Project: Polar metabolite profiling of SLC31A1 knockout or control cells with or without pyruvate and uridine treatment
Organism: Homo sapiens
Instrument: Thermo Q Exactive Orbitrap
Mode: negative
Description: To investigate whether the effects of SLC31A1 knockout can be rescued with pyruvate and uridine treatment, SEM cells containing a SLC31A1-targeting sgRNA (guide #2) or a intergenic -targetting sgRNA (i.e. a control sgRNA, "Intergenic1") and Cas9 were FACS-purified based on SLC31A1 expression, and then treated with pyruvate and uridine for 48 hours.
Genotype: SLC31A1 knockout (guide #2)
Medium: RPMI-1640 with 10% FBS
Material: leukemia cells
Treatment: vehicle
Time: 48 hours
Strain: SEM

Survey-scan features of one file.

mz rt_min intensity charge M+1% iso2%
465.090 9.86 9.6e4 - - -
281.028 9.86 9.3e4 - - -
312.937 9.86 9.2e4 - - -
260.992 9.86 8.9e4 - - -
601.072 9.86 8.7e4 - - -
231.015 9.86 8.3e4 - - -
94.030 9.86 7.7e4 - - -
801.119 9.86 7.5e4 - - -
290.968 9.88 2.7e5 - - -
658.035 9.88 1.2e5 1 31 -
71.014 9.88 1.4e6 - - -
323.029 9.88 1.3e6 1 11 -
346.057 9.88 9.5e5 - - -
134.047 9.88 7.1e5 - - -
73.029 9.88 6.4e5 - - -
76.970 9.88 4.4e5 - - -
447.991 9.88 3.9e5 - - -
191.027 9.88 3.8e5 - - -
211.035 9.88 3.7e5 - - -
152.981 9.88 3.6e5 - - -
100.012 9.88 3.6e5 - - -
853.059 9.88 3.5e5 1 36 -
166.044 9.88 3.4e5 - - -
177.041 9.88 3.1e5 - - -
423.039 9.88 2.8e5 - - -
102.028 9.88 2.6e5 - - -
208.047 9.88 2.5e5 - - -
313.045 9.88 1.4e5 - - -
96.009 9.88 1.4e5 - - -
343.030 9.88 1.2e5 - - -
329.052 9.88 1.0e5 - - -
381.543 9.88 9.6e4 - - -
335.976 9.88 9.3e4 - - -
236.998 9.88 8.7e4 - - -
297.047 9.88 8.5e4 - - -
512.089 9.88 8.2e4 - - -
537.110 9.88 8.2e4 - - -
397.099 9.88 7.5e4 - - -
515.056 9.90 2.0e5 - - -
294.050 9.90 2.0e5 - - -
